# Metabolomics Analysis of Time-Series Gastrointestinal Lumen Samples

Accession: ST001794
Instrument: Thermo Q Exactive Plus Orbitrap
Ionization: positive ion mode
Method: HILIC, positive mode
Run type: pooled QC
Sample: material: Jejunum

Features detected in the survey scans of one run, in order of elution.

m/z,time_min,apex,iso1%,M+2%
214.0360,0.05,3.3e5,-,-
60.0446,0.05,7.6e5,-,-
61.0399,0.06,5.4e5,-,-
88.1121,0.06,8.8e5,-,-
102.1278,0.06,1.5e6,-,-
74.0965,0.08,2.6e6,-,-
135.1017,0.09,1.1e6,-,-
214.1088,0.10,2.7e5,-,-
118.0654,0.10,2.7e6,-,-
163.1330,0.10,1.4e6,-,-
214.0347,0.10,4.9e5,-,-
61.0399,0.13,5.6e5,-,-
111.0918,0.13,5.1e5,-,-
102.1278,0.13,1.4e6,-,-
88.1122,0.13,8.6e5,-,-
170.0965,0.14,3.5e5,-,-
135.1017,0.14,1.1e6,-,-
123.0999,0.16,8.7e5,4,-
214.1481,0.16,6.5e5,13,-
102.1278,0.17,1.5e6,-,-
101.0792,0.17,7.8e5,4,-
88.1121,0.19,8.7e5,-,-
60.0446,0.19,8.5e5,-,-
101.0792,0.21,7.3e5,-,-
77.0385,0.21,2.4e6,7,-
61.0399,0.21,6.0e5,-,-
60.0447,0.22,8.6e5,-,-
214.1466,0.22,6.4e5,-,-
102.1279,0.24,1.4e6,-,-
88.1122,0.24,8.3e5,-,-
123.1000,0.25,8.6e5,-,-
163.1330,0.26,1.4e6,-,-
111.0918,0.26,5.0e5,-,-
135.1017,0.28,9.4e5,-,-
60.0446,0.28,9.2e5,-,-
214.0349,0.29,5.0e5,-,-
88.1122,0.29,9.3e5,-,-
101.0792,0.29,7.1e5,-,-
60.0447,0.30,8.6e5,-,-
92.0370,0.32,2.6e5,-,-
214.1453,0.34,6.1e5,-,-
163.1331,0.35,1.3e6,-,-
61.0399,0.35,5.7e5,-,-
60.0447,0.35,8.4e5,4,-
214.1462,0.36,5.7e5,-,-
88.1122,0.38,9.0e5,-,-
60.0447,0.38,8.3e5,-,-
102.1279,0.39,1.5e6,-,-
74.0965,0.39,2.6e6,-,-
214.0318,0.40,6.7e5,12,-
163.1331,0.41,1.3e6,-,-
214.1497,0.41,6.0e5,-,-
198.1770,0.41,2.7e5,-,-
74.0965,0.42,2.6e6,-,-
88.1122,0.43,9.1e5,-,-
61.0399,0.44,5.9e5,-,-
114.0915,0.44,4.5e5,-,-
163.1331,0.46,1.3e6,-,-
214.1454,0.46,6.4e5,-,-
198.1771,0.47,2.4e5,-,-
214.0358,0.48,4.3e5,-,-
89.0598,0.48,2.9e5,-,-
135.1018,0.49,1.2e6,-,-
214.1462,0.50,6.6e5,-,-
214.0295,0.50,4.0e5,-,-
88.1122,0.52,9.1e5,-,-
135.1018,0.52,1.1e6,-,-
61.0399,0.52,4.8e5,-,-
74.0965,0.53,2.6e6,-,-
102.1279,0.53,1.4e6,-,-
77.0386,0.53,2.1e6,9,-
198.1771,0.54,2.7e5,-,-
61.0399,0.55,5.6e5,-,-
123.0999,0.56,8.9e5,-,-
214.0353,0.56,5.7e5,-,-
74.0965,0.58,2.5e6,-,-
114.0915,0.58,4.7e5,-,-
135.1018,0.58,1.2e6,10,-
80.0496,0.58,2.6e5,-,-
198.1770,0.58,2.4e5,-,-
214.0320,0.59,7.2e5,-,-
61.0399,0.59,5.8e5,-,-
214.1509,0.59,3.8e5,-,-
60.0447,0.59,9.5e5,3,-
92.0370,0.60,2.4e5,-,-
102.1279,0.60,1.5e6,-,-
214.1451,0.60,5.9e5,-,-
79.0213,0.60,3.1e5,-,-
135.1018,0.60,1.3e6,-,-
123.0999,0.60,9.0e5,-,-
74.0965,0.61,2.5e6,-,-
77.0386,0.61,1.9e6,-,-
214.1507,0.61,4.3e5,-,-
88.1122,0.61,9.8e5,-,-
101.0792,0.63,7.5e5,-,-
198.1771,0.63,2.6e5,-,-
102.1279,0.63,1.3e6,-,-
214.0303,0.64,5.6e5,-,-
214.1480,0.66,6.5e5,-,-
144.9824,0.67,1.3e6,-,-
61.0399,0.67,5.4e5,-,-
102.1279,0.68,1.4e6,-,-
214.0291,0.69,3.9e5,-,-
163.1331,0.70,1.4e6,-,-
214.1021,0.70,1.3e6,9,-
144.9824,0.71,1.2e6,-,-
74.0965,0.71,2.5e6,-,-
88.1122,0.71,8.7e5,-,-
214.0743,0.74,5.2e5,-,-
135.1018,0.74,8.9e5,-,-
61.0399,0.74,5.1e5,-,-
214.1444,0.74,4.9e5,-,-
77.0386,0.75,1.9e6,-,-
123.0999,0.75,8.2e5,-,-
60.0447,0.75,9.1e5,-,-
92.0370,0.75,3.1e5,-,-
135.1018,0.76,8.2e5,-,-
102.1279,0.77,1.3e6,-,-
61.0399,0.77,5.8e5,-,-
88.1122,0.77,8.4e5,-,-
101.0792,0.77,7.7e5,-,-
101.0792,0.81,7.5e5,-,-
77.0386,0.81,2.0e6,7,-
135.1018,0.81,1.1e6,-,-
88.1122,0.82,9.0e5,-,-
102.1279,0.82,1.5e6,-,-
123.0999,0.82,9.2e5,-,-
214.1476,0.83,6.4e5,13,-
74.0965,0.83,2.5e6,-,-
61.0399,0.84,5.7e5,-,-
88.1122,0.86,8.5e5,-,-
214.0708,0.86,3.8e5,-,-
101.0792,0.87,7.4e5,-,-
61.0399,0.87,5.5e5,-,-
491.2928,0.87,9.6e5,31,-
536.3511,0.87,5.3e5,30,-
135.1018,0.89,1.0e6,-,-
214.1510,0.89,3.5e5,-,-
214.0305,0.90,5.0e5,17,-
88.1122,0.91,8.6e5,-,-
77.0387,0.91,2.0e6,-,-
214.1491,0.91,5.3e5,-,-
74.0966,0.92,2.3e6,-,-
60.0447,0.92,9.0e5,-,-
198.1772,0.92,3.0e5,-,-
214.0328,0.93,6.1e5,-,-
684.2044,0.94,3.4e5,68,-
647.4602,0.94,1.7e6,44,8
610.1854,0.94,8.8e5,51,45
214.1444,0.94,5.0e5,-,-
119.0687,0.94,3.3e5,-,-
102.1279,0.95,1.4e6,-,-
685.4369,0.95,3.9e5,46,-
73.7154,0.95,3.8e5,-,-
78.7217,0.95,3.6e5,-,-
694.4974,0.95,3.1e5,46,-
75.6072,0.95,2.4e5,-,-
447.3477,0.96,2.7e6,30,-
492.4057,0.96,1.7e6,31,-
419.3163,0.96,9.7e5,-,-
149.0236,0.96,7.9e5,5,-
518.3698,0.96,7.4e5,30,-
546.4012,0.96,4.3e5,31,-
416.3744,0.96,4.0e5,-,-
425.0181,0.96,2.7e5,-,-
388.3429,0.96,2.5e5,-,-
391.2849,0.97,6.9e5,21,-
371.3163,0.97,5.8e5,18,-
464.3744,0.97,5.1e5,-,-
214.0357,0.97,4.6e5,-,-
436.3430,0.97,3.6e5,-,-
356.2802,0.97,3.2e5,-,-
74.0965,0.98,2.3e6,-,-
448.2915,0.98,2.9e5,-,-
403.2335,0.98,2.7e5,-,-
142.0040,0.98,2.4e5,-,-
314.3058,0.99,2.5e5,-,-
279.1596,0.99,7.2e5,20,-
269.2481,0.99,6.8e5,-,-
241.2164,0.99,4.0e5,-,-
255.2322,0.99,3.6e5,-,-
324.2176,0.99,3.5e5,-,-
286.2746,0.99,2.8e5,-,-
313.1442,0.99,2.7e5,-,-
219.1958,1.00,7.8e5,14,-
236.2224,1.00,6.7e5,-,-
227.2009,1.00,4.6e5,10,-
214.0292,1.00,3.4e5,-,-
278.0699,1.00,3.4e5,-,-
314.2694,1.00,2.4e5,-,-
304.1761,1.01,2.2e6,12,-
267.1726,1.01,1.2e6,-,-
284.2954,1.01,1.0e6,19,-
113.0599,1.01,7.4e5,-,-
286.2383,1.01,6.4e5,-,-
149.0600,1.01,3.8e5,-,-
348.2024,1.01,2.9e5,-,-
320.2075,1.01,2.8e5,-,-
98.9843,1.01,2.7e5,-,-
360.1813,1.01,2.6e5,-,-
292.1760,1.02,9.2e5,-,-
265.2168,1.02,4.8e5,-,-
307.2274,1.02,4.7e5,-,-
324.2540,1.02,4.1e5,-,-
352.2854,1.02,3.8e5,-,-
291.2324,1.02,3.8e5,18,-
170.0967,1.02,3.7e5,-,-
237.1856,1.02,3.4e5,-,-
289.2167,1.02,2.8e5,-,-
74.0965,1.03,2.2e6,-,-
329.1502,1.03,1.7e6,18,-
380.1169,1.03,1.1e6,19,-
265.1044,1.03,9.9e5,-,-
306.3008,1.03,9.4e5,-,-
205.0864,1.03,8.6e5,13,-
285.0434,1.03,6.3e5,-,-
289.2742,1.03,6.1e5,-,-
278.1603,1.03,4.6e5,-,-
322.1868,1.03,3.6e5,-,-
277.1288,1.03,6.6e5,-,-
326.2696,1.03,6.4e5,-,-
270.2432,1.03,4.4e5,-,-
366.3736,1.03,3.3e5,-,-
294.1553,1.03,3.2e5,-,-
275.2586,1.03,3.1e5,-,-
248.1496,1.03,3.1e5,-,-
306.0649,1.03,2.6e5,-,-
300.1600,1.03,2.6e5,-,-
340.3594,1.03,2.5e5,-,-
272.2227,1.03,2.4e5,-,-
209.1541,1.04,2.5e6,13,-
209.1780,1.04,9.2e5,-,-
254.2120,1.04,6.5e5,-,-
84.5837,1.04,4.4e5,-,-
214.0709,1.04,3.9e5,-,-
81.0700,1.04,3.4e5,-,-
350.3273,1.04,3.4e5,-,-
233.0117,1.04,3.0e5,-,-
261.2429,1.04,2.8e5,-,-
128.1072,1.04,2.7e5,-,-
256.2277,1.04,2.5e5,-,-
84.5853,1.04,2.5e5,-,-
107.0857,1.04,2.5e5,-,-
192.1512,1.04,2.5e5,-,-
227.1644,1.04,2.4e5,-,-
666.3346,1.05,2.1e6,40,8
191.1433,1.05,1.1e6,-,-
173.1328,1.05,9.7e5,-,-
336.3267,1.05,8.9e5,25,-
292.2852,1.05,6.5e5,-,-
310.3110,1.05,6.4e5,-,-
398.3273,1.05,6.3e5,37,-
408.3092,1.05,6.2e5,-,-
95.0857,1.05,5.5e5,-,-
381.1551,1.05,4.9e5,-,-
107.0705,1.05,4.8e5,-,-
461.1123,1.05,4.2e5,-,-
211.1699,1.05,4.2e5,-,-
233.1323,1.05,4.1e5,-,-
163.1483,1.05,4.0e5,-,-
170.1542,1.05,3.8e5,-,-
434.2390,1.05,3.7e5,-,-
336.3117,1.05,3.6e5,-,-
242.1756,1.05,3.4e5,-,-
181.1591,1.05,3.3e5,-,-
91.0544,1.05,2.9e5,-,-
227.1280,1.05,2.8e5,-,-
249.2064,1.05,2.6e5,-,-
93.0701,1.05,2.5e5,-,-
193.1591,1.05,2.5e5,-,-
584.2641,1.06,2.2e6,-,-
354.3372,1.06,1.4e6,26,-
252.0871,1.06,1.0e6,-,-
587.2870,1.06,7.8e5,37,-
235.0605,1.06,6.8e5,-,-
433.2073,1.06,6.1e5,-,-
192.1388,1.06,5.9e5,10,-
284.2954,1.06,5.6e5,-,-
299.1395,1.06,5.5e5,-,-
198.1492,1.06,5.5e5,-,-
529.2092,1.06,4.9e5,30,-
200.1649,1.06,4.6e5,-,-
397.2954,1.06,4.1e5,-,-
442.3534,1.06,3.9e5,-,-
399.3951,1.06,3.1e5,-,-
288.2540,1.06,2.9e5,-,-
406.2081,1.06,2.8e5,-,-
214.0855,1.06,2.6e6,-,-
478.2656,1.06,2.1e6,25,-
308.2801,1.06,1.6e6,17,-
611.2875,1.06,1.4e6,47,8
256.2640,1.06,1.0e6,-,-
340.2490,1.06,9.0e5,24,-
291.2535,1.06,6.5e5,-,-
305.2117,1.06,6.1e5,-,-
239.1284,1.06,4.8e5,-,-
299.2587,1.06,3.9e5,-,-
163.0756,1.06,3.8e5,-,-
188.1284,1.06,3.3e5,-,-
403.3539,1.06,3.2e5,-,-
352.3220,1.06,3.2e5,-,-
323.2222,1.06,3.1e5,-,-
271.1547,1.06,2.9e5,-,-
153.0913,1.06,2.8e5,-,-
332.2802,1.07,1.7e6,-,-
375.3224,1.07,1.2e6,-,-
368.2801,1.07,9.0e5,21,-
217.1073,1.07,7.7e5,-,-
306.1917,1.07,7.6e5,-,-
191.1797,1.07,7.5e5,21,-
172.1335,1.07,6.6e5,-,-
170.1178,1.07,5.6e5,-,-
334.2229,1.07,4.5e5,-,-
234.1340,1.07,3.1e5,-,-
135.1171,1.07,2.6e5,-,-
297.2430,1.08,1.2e6,-,-
295.2274,1.08,8.0e5,17,-
342.3009,1.08,7.0e5,-,-
360.3116,1.08,5.1e5,-,-
424.1511,1.08,4.1e5,-,-
235.1545,1.08,3.9e5,-,-
214.0295,1.08,3.4e5,-,-
279.2327,1.08,3.1e5,-,-
101.0599,1.08,2.7e5,-,-
136.0218,1.09,1.4e6,-,-
102.1279,1.09,1.3e6,-,-
376.3065,1.09,9.6e5,25,-
325.2380,1.09,7.4e5,-,-
298.2746,1.09,4.7e5,-,-
286.2746,1.09,4.5e5,-,-
274.1442,1.09,4.5e5,-,-
340.2853,1.09,4.4e5,-,-
356.2802,1.09,3.5e5,-,-
343.3324,1.09,3.1e5,-,-
376.0828,1.09,2.4e5,-,-
502.3747,1.10,1.1e6,26,-
422.3747,1.10,8.9e5,26,-
200.2013,1.10,3.2e5,-,-
293.2116,1.10,3.1e5,-,-
258.2434,1.10,1.1e6,16,-
285.1238,1.10,3.7e5,-,-
180.1022,1.11,5.7e5,-,-
256.2277,1.11,5.4e5,18,-
207.1595,1.12,2.7e6,11,-
257.2228,1.12,1.3e6,-,-
88.1122,1.12,8.5e5,-,-
333.1452,1.12,7.8e5,20,-
263.0823,1.12,7.3e5,-,-
331.1295,1.12,6.4e5,18,-
546.4011,1.12,5.3e5,33,-
240.1810,1.12,4.9e5,-,-
629.2256,1.12,4.4e5,46,-
172.1699,1.12,3.8e5,-,-
242.2119,1.12,3.8e5,-,-
252.2176,1.12,3.1e5,-,-
131.1069,1.12,3.1e5,-,-
456.1774,1.12,2.4e5,-,-
180.1598,1.13,5.5e5,-,-
225.1965,1.13,5.1e5,-,-
149.0600,1.13,4.3e5,-,-
243.2073,1.13,4.2e5,-,-
410.2394,1.13,3.6e5,-,-
212.0204,1.13,8.1e5,-,-
211.1700,1.13,5.0e5,-,-
193.1592,1.13,3.7e5,12,-
250.1786,1.13,2.7e5,-,-
460.2702,1.13,2.4e5,-,-
74.0965,1.14,2.2e6,-,-
224.1861,1.14,7.6e5,12,-
113.0599,1.14,3.6e5,-,-
102.0914,1.14,3.4e5,-,-
300.2177,1.14,2.6e5,-,-
236.1501,1.14,2.3e5,-,-
259.2387,1.15,1.4e6,16,-
171.1495,1.15,1.1e6,11,-
404.2077,1.15,6.4e5,-,-
149.1175,1.15,4.7e5,-,-
387.1810,1.15,4.5e5,-,-
73.0649,1.15,3.3e5,-,-
386.3094,1.15,2.9e5,-,-
356.2438,1.15,2.7e5,-,-
311.1860,1.15,2.4e5,-,-
432.2389,1.16,1.1e6,29,-
454.2656,1.16,4.1e5,-,-
95.0857,1.16,2.5e5,-,-
183.1020,1.17,5.6e5,-,-
246.1705,1.17,4.1e5,-,-
218.1393,1.17,2.6e5,-,-
200.1649,1.17,2.6e6,10,-
245.2230,1.17,7.2e5,13,-
330.2646,1.17,6.7e5,20,-
358.2959,1.17,4.8e5,28,-
392.2187,1.17,3.1e5,24,-
295.2275,1.17,3.0e5,-,-
372.3481,1.18,8.6e5,24,-
372.2419,1.18,4.2e5,-,-
201.1602,1.18,3.4e5,-,-
498.2915,1.18,3.3e5,-,-
292.2853,1.18,3.2e5,-,-
417.4058,1.18,2.9e5,15,-
